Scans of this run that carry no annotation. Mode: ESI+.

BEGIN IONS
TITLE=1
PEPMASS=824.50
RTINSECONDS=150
810.8256 56
804.9948 55
798.7167 51
789.8983 67
780.8951 100
776.8826 62
768.8940 56
756.9246 56
740.9125 51
734.9196 88
734.7791 51
732.8865 53
696.7795 54
680.8189 67
638.8213 65
622.8311 64
620.8589 53
203.0581 52
END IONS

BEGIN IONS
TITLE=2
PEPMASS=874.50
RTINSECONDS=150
864.9507 51
864.7664 77
846.8367 60
840.8965 60
826.9980 65
820.8005 72
794.8762 54
785.7759 61
780.7422 49
770.7735 67
764.7982 48
762.8673 77
750.8870 57
696.7820 94
680.8129 100
678.8122 48
654.9622 67
646.8680 47
END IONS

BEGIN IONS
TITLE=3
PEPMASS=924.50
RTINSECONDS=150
921.9278 43
912.8276 46
910.8134 100
906.2602 47
904.6264 39
900.8416 52
888.9367 81
882.8157 55
874.6702 42
870.8949 49
864.8026 50
856.6743 57
846.8412 40
842.9194 37
758.9279 39
704.9473 38
638.8208 36
566.8853 36
END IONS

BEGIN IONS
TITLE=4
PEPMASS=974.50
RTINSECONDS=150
966.8730 39
960.8914 47
958.7881 37
956.8892 54
940.7170 49
934.9272 49
928.7195 39
924.9628 63
920.9212 58
920.6783 36
918.9158 38
914.8873 51
904.7391 38
870.7361 37
848.9923 100
842.9758 65
732.9326 34
720.7910 38
END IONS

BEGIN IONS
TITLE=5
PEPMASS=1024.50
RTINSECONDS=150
992.7634 100
982.8080 100
978.8173 80
968.9599 80
936.8103 49
936.7611 65
932.8169 78
911.8360 58
908.7583 70
858.9290 93
856.3362 66
842.9822 74
840.9960 56
826.9655 49
824.9099 49
810.8170 60
732.9211 52
203.0536 56
END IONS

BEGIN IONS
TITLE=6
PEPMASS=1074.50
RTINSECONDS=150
1062.6820 85
1046.8313 100
1036.6759 44
1030.9430 44
1024.9236 55
1020.7864 83
1020.0557 44
1019.0366 44
1017.8983 44
998.7527 43
988.8694 54
986.8542 43
982.6696 86
978.8781 75
964.7619 96
896.9885 51
886.9336 92
219.0217 56
END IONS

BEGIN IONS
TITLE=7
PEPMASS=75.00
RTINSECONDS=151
73.0671 2
70.0656 4
69.0438 10
65.0383 3
61.0403 36
60.0448 100
59.8693 3
59.0549 66
58.8777 4
58.0653 11
57.0585 6
56.0500 6
55.0541 6
55.0207 4
53.0383 5
53.0018 8
END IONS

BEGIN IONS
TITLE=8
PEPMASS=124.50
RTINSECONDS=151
119.0878 12
118.0857 100
114.0645 9
104.0511 9
98.0955 5
84.0788 9
84.0435 15
83.0573 6
72.0792 10
70.0638 24
65.0373 6
61.0384 7
61.0093 12
60.0434 8
59.0709 27
58.0639 73
56.0482 20
55.0531 5
END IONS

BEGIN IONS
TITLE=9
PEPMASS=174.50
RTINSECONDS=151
170.0383 13
169.0370 100
162.1138 42
157.0986 43
152.0099 38
141.0415 50
130.0883 6
126.0309 21
124.0152 8
118.0867 16
116.0715 6
111.0930 6
103.0411 7
98.0352 8
96.0197 9
85.0289 7
70.0657 31
56.0498 7
END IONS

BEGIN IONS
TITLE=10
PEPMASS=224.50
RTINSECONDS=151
220.1805 16
219.1721 17
217.1391 23
215.0128 15
212.9982 14
205.1573 41
203.1412 11
203.0506 64
191.0167 44
169.0345 100
152.0119 9
149.0211 27
145.1003 9
144.1000 18
141.0403 10
135.0006 27
80.9461 27
70.0640 9
END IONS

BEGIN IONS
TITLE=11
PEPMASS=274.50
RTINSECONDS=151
267.0543 11
262.1273 6
258.1087 6
234.9791 24
212.9973 37
205.0854 9
203.0521 11
169.0354 6
164.9178 12
154.9696 6
150.9745 6
150.0247 9
149.0227 100
135.0005 12
121.0262 5
96.9193 7
82.9428 8
80.9461 10
END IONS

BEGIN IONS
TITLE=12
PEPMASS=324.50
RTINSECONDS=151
301.1419 8
292.9389 8
280.9601 9
270.9568 19
234.9808 51
212.9982 22
203.0533 15
194.9602 8
194.0220 13
191.0172 15
169.0343 61
164.9198 34
154.9673 11
150.9754 18
142.9385 24
135.0016 100
96.9205 8
80.9471 12
END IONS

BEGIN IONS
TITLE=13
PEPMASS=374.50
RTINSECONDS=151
372.1060 22
371.1025 56
357.0667 33
356.0701 33
355.0717 100
270.9640 16
267.9986 22
266.9995 71
250.9599 28
234.9804 32
213.0005 50
203.0538 79
194.0223 46
191.0170 53
164.9205 41
149.0238 31
135.0027 49
73.0470 22
END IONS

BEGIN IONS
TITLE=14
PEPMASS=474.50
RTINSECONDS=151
459.1696 24
445.1250 65
429.0923 36
424.9905 41
403.0090 31
369.1264 24
342.0165 24
341.0178 75
295.1016 23
281.0489 25
270.9601 38
250.9620 23
234.9817 100
221.0871 28
207.0328 25
164.9212 45
147.0661 32
135.0023 33
END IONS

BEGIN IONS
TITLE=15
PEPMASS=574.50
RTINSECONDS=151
558.8726 28
556.8832 30
544.9200 42
542.9083 28
504.9292 33
482.9478 30
462.9483 42
446.9678 73
424.9929 55
414.8822 36
403.0103 87
376.9112 63
354.9231 27
350.8989 28
250.9556 40
234.9814 100
212.9982 31
164.9208 34
END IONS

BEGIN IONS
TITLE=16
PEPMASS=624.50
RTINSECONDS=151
612.1850 46
611.1801 68
610.1777 100
562.9001 41
540.9127 38
520.9097 25
506.9390 30
504.9338 32
482.9532 26
462.9514 36
446.9733 82
440.9731 32
424.9930 48
403.0133 46
392.8842 30
376.9185 33
355.0708 72
234.9834 39
END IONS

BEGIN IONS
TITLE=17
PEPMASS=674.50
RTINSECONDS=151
624.8760 32
622.8428 29
615.0030 33
604.8746 38
580.8714 28
564.8836 28
512.8432 27
504.9328 54
482.8413 28
480.9036 31
478.9234 27
462.9545 42
446.9753 100
429.0925 44
425.0002 38
403.0086 33
355.0779 29
250.9570 27
END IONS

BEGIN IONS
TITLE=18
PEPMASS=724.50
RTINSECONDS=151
714.6879 35
682.8364 42
676.9641 35
676.8049 43
638.8457 46
636.8175 38
622.8266 42
616.9288 36
608.9929 52
593.0183 64
562.8879 35
540.9131 45
504.9336 84
462.9519 71
460.9659 100
446.9695 86
424.9894 69
403.0111 39
END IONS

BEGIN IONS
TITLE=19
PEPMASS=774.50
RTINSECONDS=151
734.9645 58
730.9266 100
713.8802 57
710.9391 60
698.7795 82
696.9550 55
678.8151 60
636.8428 68
622.8609 58
620.8585 62
615.0135 54
600.8481 72
590.8982 52
564.8862 55
562.8835 68
446.9687 74
403.0003 53
203.0524 55
END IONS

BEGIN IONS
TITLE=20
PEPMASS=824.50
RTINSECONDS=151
810.6933 93
805.0111 79
792.7061 59
790.8571 70
778.9103 66
776.7264 66
774.9135 80
766.8120 93
756.8985 74
744.8277 100
736.7589 67
716.9272 80
678.8093 65
636.9739 85
636.8193 83
624.8979 62
622.8409 84
504.9181 72
END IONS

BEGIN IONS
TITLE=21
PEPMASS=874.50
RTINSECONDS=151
870.6702 49
864.7977 54
860.8335 51
852.8170 69
852.7129 56
850.8102 79
849.8102 66
826.9518 53
817.7518 65
816.5672 90
796.7075 64
778.7670 56
774.8403 73
680.8200 55
678.8091 100
654.9708 49
620.8603 57
203.0524 52
END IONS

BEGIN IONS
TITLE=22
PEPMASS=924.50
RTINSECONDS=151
907.2401 84
904.7997 81
878.8764 68
858.9262 82
828.8425 66
824.8815 70
816.9012 66
798.7469 68
786.7990 100
766.8065 70
744.9208 76
738.7585 83
736.9713 87
734.9526 93
678.7952 67
666.9648 66
544.9363 66
219.0269 68
END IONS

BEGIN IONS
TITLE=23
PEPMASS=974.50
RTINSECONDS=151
960.6995 60
942.9106 41
924.7622 100
923.9426 41
922.7165 54
904.8128 56
896.6582 34
884.7811 33
875.8061 33
872.9331 53
862.7297 39
856.9572 41
816.7224 42
775.8863 31
763.8022 37
734.8029 40
723.9142 52
674.9540 31
END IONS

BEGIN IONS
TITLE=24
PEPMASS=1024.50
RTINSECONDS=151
1017.8823 100
1010.6098 89
1009.7076 44
1006.7228 44
1006.4255 44
1004.8401 44
968.7734 60
967.7377 76
960.7126 97
948.6956 97
932.8198 64
842.9811 76
840.9860 61
826.9732 70
824.8430 60
796.6995 49
762.9203 48
652.9431 53
END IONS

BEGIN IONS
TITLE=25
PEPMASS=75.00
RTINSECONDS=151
73.0636 6
72.0800 2
71.0644 3
70.0649 7
69.0436 10
65.0383 5
62.0424 4
61.0381 41
60.0431 100
59.8572 5
59.0520 86
58.8724 3
58.0633 6
57.0558 3
56.0472 6
55.0530 6
53.0382 4
53.0012 10
END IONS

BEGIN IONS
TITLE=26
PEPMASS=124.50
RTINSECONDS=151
119.0903 13
118.0870 100
114.0672 13
104.0545 9
86.0624 5
84.0818 12
84.0447 12
83.0564 6
73.0646 4
72.0809 12
70.0659 25
61.0388 5
61.0116 11
60.0452 8
59.0726 21
58.0657 76
56.0494 17
55.0544 6
END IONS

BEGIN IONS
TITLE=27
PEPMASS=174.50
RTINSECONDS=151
170.0396 15
169.0361 100
162.1136 45
158.0986 7
157.0973 48
152.0099 35
141.0410 57
130.0896 7
126.0297 23
124.0123 7
118.0867 19
116.0718 7
111.0932 8
103.0393 8
98.0366 8
96.0198 11
85.0300 9
70.0651 37
END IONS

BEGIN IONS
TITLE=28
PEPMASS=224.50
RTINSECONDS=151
220.1833 14
219.1754 14
217.1556 15
215.0178 30
213.0015 16
205.1597 36
203.1433 9
203.0534 75
191.0187 51
170.0385 11
169.0369 100
164.9204 15
157.0992 9
149.0228 20
144.1023 25
141.0407 10
135.0030 21
80.9482 25
END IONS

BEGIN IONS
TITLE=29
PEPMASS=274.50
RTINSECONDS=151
267.0545 7
262.1272 6
234.9805 22
229.2168 4
212.9978 33
205.0842 8
203.0509 12
191.0285 5
169.0352 5
164.9180 7
154.9675 7
150.0261 10
149.0218 100
135.0012 12
121.0290 5
96.9189 6
82.9442 8
80.9461 12
END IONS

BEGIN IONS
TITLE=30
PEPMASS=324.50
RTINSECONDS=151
301.1439 11
280.9639 10
272.9576 8
270.9622 21
258.9806 8
234.9845 49
213.0014 20
203.0539 25
194.0231 11
191.0157 17
180.8965 11
169.0368 74
164.9221 36
154.9701 12
150.9777 13
142.9401 21
135.0036 100
80.9479 14
END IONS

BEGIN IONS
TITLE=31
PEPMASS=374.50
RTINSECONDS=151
372.1009 17
371.1036 47
365.1090 16
357.0735 33
356.0747 38
355.0735 100
354.9309 14
270.9599 19
267.0027 58
250.9668 14
234.9820 41
213.0013 51
203.0541 76
194.0242 37
191.0227 32
164.9213 28
149.0244 25
135.0042 31
END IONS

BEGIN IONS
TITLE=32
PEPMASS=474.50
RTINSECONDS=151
460.9669 50
446.1184 38
445.1165 76
431.0873 29
429.0883 58
424.9894 63
403.0072 48
369.1198 29
342.0166 32
341.0172 83
286.9333 39
270.9581 66
250.9540 34
234.9815 100
212.9993 30
164.9182 52
147.0643 33
135.0015 32
END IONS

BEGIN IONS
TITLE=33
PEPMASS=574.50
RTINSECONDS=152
556.8825 37
544.9334 24
540.9150 35
504.9345 34
462.9489 31
447.9775 31
446.9808 67
424.9920 48
403.9874 29
403.0111 78
392.8824 26
390.9149 26
376.9137 51
354.9281 41
350.8988 23
250.9546 31
234.9827 100
164.9192 30
END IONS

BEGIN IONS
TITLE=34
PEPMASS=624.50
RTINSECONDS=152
613.1795 38
612.1892 39
611.1874 80
610.1837 100
566.9124 30
542.9227 24
540.9092 36
504.9343 32
482.9492 25
462.9573 35
447.9842 26
446.9750 72
424.9918 30
403.0109 28
376.9142 44
356.0659 23
355.0728 72
234.9836 27
END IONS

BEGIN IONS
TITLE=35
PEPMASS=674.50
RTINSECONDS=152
656.8183 25
650.9869 30
622.8438 26
614.8450 31
562.8970 25
556.8900 23
520.8994 26
504.9282 34
492.9569 27
462.9463 46
460.9753 24
447.9767 22
446.9755 100
429.0948 25
424.9908 27
403.0161 29
234.9827 36
203.0567 27
END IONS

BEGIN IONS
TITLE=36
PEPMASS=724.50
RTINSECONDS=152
696.7681 66
684.8216 83
672.8047 49
648.8631 48
646.8444 54
620.8582 47
593.0219 69
580.9196 53
578.8653 51
540.9072 48
530.7827 45
504.9322 57
462.9525 75
460.9665 100
446.9798 94
424.9932 60
403.0062 46
376.9117 52
END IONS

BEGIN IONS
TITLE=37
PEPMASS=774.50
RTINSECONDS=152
761.2128 57
760.7960 64
758.2183 57
756.9265 62
718.9421 100
718.8231 65
716.7802 90
714.7866 74
700.8134 59
698.7811 59
682.9630 68
678.8297 59
660.8190 58
590.9124 74
588.9062 92
580.8653 67
446.9734 77
403.0153 82
END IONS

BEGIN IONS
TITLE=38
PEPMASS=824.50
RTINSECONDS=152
802.9059 77
795.8879 51
772.8988 100
740.9211 59
738.7478 60
734.9039 83
700.9330 52
696.7802 46
644.6876 56
638.9893 56
636.9780 63
636.8393 54
624.8727 64
622.8593 57
620.8618 59
604.8827 53
446.9738 50
219.0298 54
END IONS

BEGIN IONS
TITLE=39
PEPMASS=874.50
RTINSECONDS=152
856.9698 100
825.8933 57
804.7913 91
790.8700 82
778.9171 62
774.8516 61
764.8772 72
762.9082 75
752.7944 63
732.9030 76
709.9165 56
696.7883 92
694.9255 92
690.9858 58
678.8144 65
577.5216 75
520.8954 64
219.0299 66
END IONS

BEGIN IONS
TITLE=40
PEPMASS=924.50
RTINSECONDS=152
914.8487 100
910.8058 58
907.2457 53
900.8902 63
870.8722 62
851.8461 61
842.9777 51
841.0092 53
801.8942 52
797.8594 54
774.7184 63
767.7918 66
754.7070 58
730.8563 73
718.9415 61
698.8010 56
568.9326 56
560.9201 52
END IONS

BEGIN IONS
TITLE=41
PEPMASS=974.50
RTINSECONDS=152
963.9106 42
959.8593 37
958.9100 35
957.8159 37
956.8898 60
942.5810 34
922.9321 86
914.7078 45
913.8836 40
906.8105 40
902.8513 34
886.7548 42
885.9409 33
884.9652 58
864.9321 51
848.9879 100
844.9428 35
696.7906 33
END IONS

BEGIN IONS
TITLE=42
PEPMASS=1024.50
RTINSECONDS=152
1010.3315 46
1006.9094 40
1004.5986 100
992.5716 45
978.8450 45
976.6456 34
970.9020 50
951.7080 66
942.9062 44
934.8041 50
922.9446 33
884.9224 32
873.8784 32
868.7240 37
852.8848 63
840.9943 39
840.8978 45
830.8747 36
END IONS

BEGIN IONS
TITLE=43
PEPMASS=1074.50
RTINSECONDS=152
1072.8152 43
1062.7920 43
1059.8015 43
1056.7740 51
1036.8527 68
1026.7250 51
998.7612 83
988.6069 50
984.9426 50
980.8560 49
968.3221 66
966.7188 57
928.8890 48
920.8685 64
898.8500 71
895.8126 60
858.9904 54
852.8264 100
END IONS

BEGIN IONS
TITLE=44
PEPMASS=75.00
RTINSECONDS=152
70.0615 4
69.0463 6
68.0501 4
67.0501 8
65.0366 8
61.0395 35
60.9865 3
60.0431 100
59.0515 74
58.0640 6
57.0546 4
56.0485 9
55.0522 3
53.0379 4
53.0024 15
51.0249 3
END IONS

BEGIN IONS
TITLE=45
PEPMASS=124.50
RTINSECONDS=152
119.0890 10
118.0859 100
116.0710 8
114.0671 11
104.0537 8
84.0803 18
83.0607 7
72.0813 9
71.0632 8
70.0659 27
65.0398 6
61.0395 7
61.0111 17
60.0450 8
59.0726 33
58.0655 89
56.0495 16
55.0548 6
END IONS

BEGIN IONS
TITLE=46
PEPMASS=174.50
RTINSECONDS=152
170.0402 13
169.0361 100
163.1178 6
162.1132 40
157.0977 38
152.0087 35
141.0400 52
126.0295 19
118.0860 15
116.0710 7
111.0908 7
103.0402 7
98.0344 6
96.0190 11
85.0282 6
84.0807 6
70.0644 35
56.0494 6
END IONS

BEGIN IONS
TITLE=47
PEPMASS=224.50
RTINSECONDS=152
220.1813 10
219.1745 15
215.0170 21
205.1605 42
203.1437 13
203.0526 66
191.0154 41
170.0349 11
169.0349 100
152.0076 13
149.0208 23
145.1014 10
144.1011 24
141.0403 13
135.0024 19
129.0704 10
80.9460 29
70.0648 10
END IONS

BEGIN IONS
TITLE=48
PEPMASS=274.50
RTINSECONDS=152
267.0572 5
258.9817 4
258.1065 4
235.9835 4
234.9797 16
212.9971 28
205.0848 8
203.0503 8
169.0326 7
164.9190 9
154.9663 6
150.0244 11
149.0219 100
135.0018 9
121.0271 6
96.9195 4
82.9429 4
80.9459 8
END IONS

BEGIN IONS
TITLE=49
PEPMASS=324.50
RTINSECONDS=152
280.9577 11
270.9595 24
250.9654 9
234.9822 61
213.0001 23
203.0534 26
194.9639 9
194.0239 13
191.0208 35
180.8954 12
169.0366 100
164.9211 39
158.9110 11
154.9694 12
150.9782 12
142.9386 29
135.0037 92
80.9483 18
END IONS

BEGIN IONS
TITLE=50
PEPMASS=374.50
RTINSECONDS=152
372.1051 29
371.0989 43
357.0689 22
356.0720 48
355.0712 100
268.9909 24
267.9982 27
266.9998 89
250.9635 21
234.9808 48
212.9989 56
203.0536 89
194.0218 46
191.0265 56
164.9198 46
149.0235 44
135.0025 52
73.0469 37
END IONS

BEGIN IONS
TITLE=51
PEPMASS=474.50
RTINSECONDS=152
447.1187 23
446.1210 37
445.1219 85
429.0916 41
424.9909 56
403.0067 43
369.1228 29
342.0206 29
341.0198 62
286.9341 25
270.9615 61
250.9559 28
234.9835 100
221.0844 29
212.9984 27
207.0315 26
164.9205 45
147.0647 36
END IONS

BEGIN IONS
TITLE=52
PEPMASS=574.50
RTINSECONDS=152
558.8892 25
540.9111 27
522.9134 30
518.9326 25
504.9316 37
462.9393 25
446.9734 57
424.9972 47
412.8919 35
403.0121 100
392.8907 27
390.9106 34
376.9147 36
354.9247 64
234.9823 97
222.8820 35
212.9975 47
164.9205 41
END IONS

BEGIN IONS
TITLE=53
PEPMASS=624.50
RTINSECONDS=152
612.1883 42
611.1809 65
610.1847 100
602.8931 16
600.8545 20
598.8585 18
593.0248 18
542.9036 16
540.9087 25
504.9210 21
460.9749 23
448.9994 18
446.9719 23
424.9893 16
403.0117 29
357.0677 16
356.0716 20
355.0674 47
END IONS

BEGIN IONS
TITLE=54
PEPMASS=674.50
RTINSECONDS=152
658.8176 41
651.9778 35
634.8672 40
622.8679 54
620.8430 59
616.8295 49
608.8637 33
566.8986 48
540.8959 43
520.9025 35
504.9321 48
462.9527 77
460.9655 46
446.9725 100
429.0931 34
403.0070 36
354.9323 34
341.0151 43
END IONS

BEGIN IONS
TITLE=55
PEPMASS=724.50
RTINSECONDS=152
692.9028 51
686.8329 56
672.7964 59
658.8175 52
654.9242 53
646.8694 70
638.8094 51
636.8222 76
593.0172 61
566.9120 61
538.8797 62
520.8901 55
504.9246 74
462.9503 51
460.9641 100
446.9672 61
424.9853 69
403.0105 54
END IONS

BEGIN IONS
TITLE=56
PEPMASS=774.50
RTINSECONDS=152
759.2263 68
758.2155 100
756.9248 58
734.9237 60
730.9205 89
727.9147 71
712.9276 95
698.9260 60
680.8042 55
672.9498 57
638.8311 76
616.0026 70
593.0251 67
590.9252 73
582.8828 68
562.8824 55
446.9777 86
203.0537 56
END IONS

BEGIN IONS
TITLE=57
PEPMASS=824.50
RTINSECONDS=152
764.7462 67
762.9291 65
758.8948 59
756.9119 77
740.7464 58
734.9496 93
732.9241 69
694.9521 100
678.8156 97
656.8455 65
638.9981 89
630.9960 59
624.8504 76
622.8657 66
620.8566 77
551.4990 82
504.9300 59
219.0255 81
END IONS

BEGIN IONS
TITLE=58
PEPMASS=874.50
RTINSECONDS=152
870.9595 100
856.9705 61
850.7951 96
842.7540 67
834.8564 76
832.8528 88
827.0049 94
780.9182 70
779.8873 73
778.8969 64
762.8088 69
754.8739 66
724.7953 76
720.8311 65
712.7229 61
666.8219 67
620.8654 74
203.0535 75
END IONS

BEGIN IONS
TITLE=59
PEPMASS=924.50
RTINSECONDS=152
922.9043 73
910.9564 73
908.8392 62
908.2509 62
887.8638 62
874.8049 92
866.8436 71
840.9607 100
820.5602 89
758.7835 67
754.8511 72
736.9682 61
726.8536 65
708.8361 83
704.9537 92
680.7921 91
671.9042 68
566.9213 66
END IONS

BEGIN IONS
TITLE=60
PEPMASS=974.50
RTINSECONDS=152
943.9463 52
936.7964 58
924.9262 84
920.8134 100
900.9432 58
878.9771 81
856.9932 53
840.9753 74
836.8482 55
832.9224 98
780.9288 54
778.8968 59
770.7906 56
762.7402 73
734.9484 61
708.9373 60
706.7782 56
638.9799 59
END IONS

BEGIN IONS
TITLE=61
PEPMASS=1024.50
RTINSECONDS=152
1014.8647 55
1008.9438 94
1004.8167 62
1003.7024 55
1000.8142 55
988.7689 35
969.9216 50
968.6288 46
959.8845 61
938.7512 53
906.8904 59
894.8069 52
875.8638 55
840.9689 100
834.8085 57
825.8356 50
818.8943 71
788.9210 62
END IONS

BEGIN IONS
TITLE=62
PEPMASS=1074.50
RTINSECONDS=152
1056.6536 54
1054.8411 77
1039.8394 100
1038.8217 54
1032.5952 54
1020.8906 69
1018.7656 61
1014.8873 61
988.7280 45
980.6870 56
978.8923 67
968.9396 71
968.8529 74
942.8759 51
914.9196 43
903.0117 65
871.4558 63
848.7966 56
END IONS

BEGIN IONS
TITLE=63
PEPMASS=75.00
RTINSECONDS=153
73.0647 4
72.0808 3
70.0664 7
69.0445 7
65.0389 4
61.0397 38
60.9854 6
60.0445 100
59.0528 67
58.0658 7
56.0517 4
55.0534 9
53.0411 3
53.0034 9
51.0257 5
END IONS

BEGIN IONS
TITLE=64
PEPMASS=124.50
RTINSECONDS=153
119.0902 8
118.0866 100
114.0663 10
104.0514 8
84.0811 13
84.0455 7
79.0549 7
77.0394 6
72.0814 9
71.0641 6
70.0655 28
65.0388 6
61.0392 5
61.0110 11
60.0454 7
59.0728 26
58.0657 82
56.0502 17
END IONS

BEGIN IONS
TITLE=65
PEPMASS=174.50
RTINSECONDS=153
170.0363 22
169.0344 100
162.1120 34
158.0985 7
157.0956 35
152.0085 37
149.0235 6
141.0401 56
126.0295 21
118.0848 15
111.0911 5
98.0348 7
96.0192 8
85.0280 5
84.0793 7
70.0648 29
69.0079 6
56.0496 5
END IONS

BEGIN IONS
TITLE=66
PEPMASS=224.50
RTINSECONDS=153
220.1807 22
219.1725 16
217.1497 11
217.1232 18
215.0159 33
212.9987 16
205.1576 42
203.0515 76
192.0165 10
191.0171 41
175.0239 12
169.0349 100
164.9194 15
149.0225 20
144.1003 17
141.0406 10
135.0023 15
80.9466 22
END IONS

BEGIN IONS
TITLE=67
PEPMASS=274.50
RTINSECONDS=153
267.0598 9
262.1325 6
250.9603 6
234.9845 28
228.9754 5
214.0063 6
213.0014 45
205.0877 7
203.0552 11
169.0376 6
164.9217 10
154.9695 9
150.0282 10
149.0244 100
135.0033 13
96.9216 8
82.9446 5
80.9478 14
END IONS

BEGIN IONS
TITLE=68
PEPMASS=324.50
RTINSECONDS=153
280.9652 12
270.9564 17
234.9825 59
212.9982 20
203.0521 26
197.9249 12
194.9635 9
194.0214 13
191.0176 15
180.8925 12
169.0349 79
164.9208 51
154.9678 16
150.9776 10
142.9392 31
135.0026 100
96.9231 8
80.9485 16
END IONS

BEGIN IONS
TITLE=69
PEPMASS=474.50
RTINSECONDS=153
460.9731 24
447.1161 27
446.1207 24
445.1206 67
430.0890 24
429.0864 44
424.9925 39
403.0091 36
369.1242 24
342.0198 25
341.0145 80
270.9586 57
234.9821 100
221.0875 26
207.0319 33
164.9202 54
147.0646 24
135.0029 24
END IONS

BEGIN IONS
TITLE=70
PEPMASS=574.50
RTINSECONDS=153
556.9008 33
542.9109 28
540.9105 36
522.9100 27
504.9395 29
482.9555 28
462.9550 39
446.9783 59
424.9933 52
412.8946 26
403.0105 100
392.8918 37
376.9109 34
354.9317 31
270.9566 25
234.9821 100
212.9980 36
164.9210 31
END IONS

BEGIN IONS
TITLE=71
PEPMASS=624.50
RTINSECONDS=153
613.1800 35
612.1712 48
611.1807 60
610.1800 100
564.8685 39
542.9054 29
540.9007 59
504.9328 29
462.9532 40
446.9680 59
440.9525 35
434.8697 27
424.9832 39
403.0084 58
376.9113 27
356.0690 39
355.0650 100
234.9786 36
END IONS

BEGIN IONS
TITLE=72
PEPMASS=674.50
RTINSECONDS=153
652.9472 26
624.8688 42
622.8558 25
616.8388 32
594.8575 29
588.9009 27
578.8513 36
566.9010 26
504.9366 28
482.9509 31
463.9644 22
462.9432 29
460.9605 25
446.9711 100
430.0941 22
429.0877 28
350.8977 27
203.0522 29
END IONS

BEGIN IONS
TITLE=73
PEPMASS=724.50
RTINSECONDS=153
712.8384 49
690.9610 46
684.8234 46
682.8395 47
676.8072 51
656.8245 58
640.8290 50
636.8194 47
593.0131 66
544.9307 52
540.8948 47
504.9280 70
462.9515 73
460.9607 100
446.9716 47
424.9910 51
219.0242 46
203.0505 58
END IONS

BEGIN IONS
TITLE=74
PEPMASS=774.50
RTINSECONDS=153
759.2241 70
758.2148 67
756.8797 73
732.9340 88
727.7867 71
710.7776 92
698.8007 70
694.7748 68
646.8567 75
612.9037 76
598.8807 83
590.9171 77
588.9017 67
582.9017 89
578.8624 94
566.9201 100
446.9826 91
403.0117 86
END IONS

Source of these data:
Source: Homo sapiens
Acquired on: TripleTOF 5600+
Run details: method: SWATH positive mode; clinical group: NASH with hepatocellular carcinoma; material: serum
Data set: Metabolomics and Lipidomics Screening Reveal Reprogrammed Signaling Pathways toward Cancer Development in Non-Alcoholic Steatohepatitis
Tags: NASH, HCC, Cancer, Metabolomics
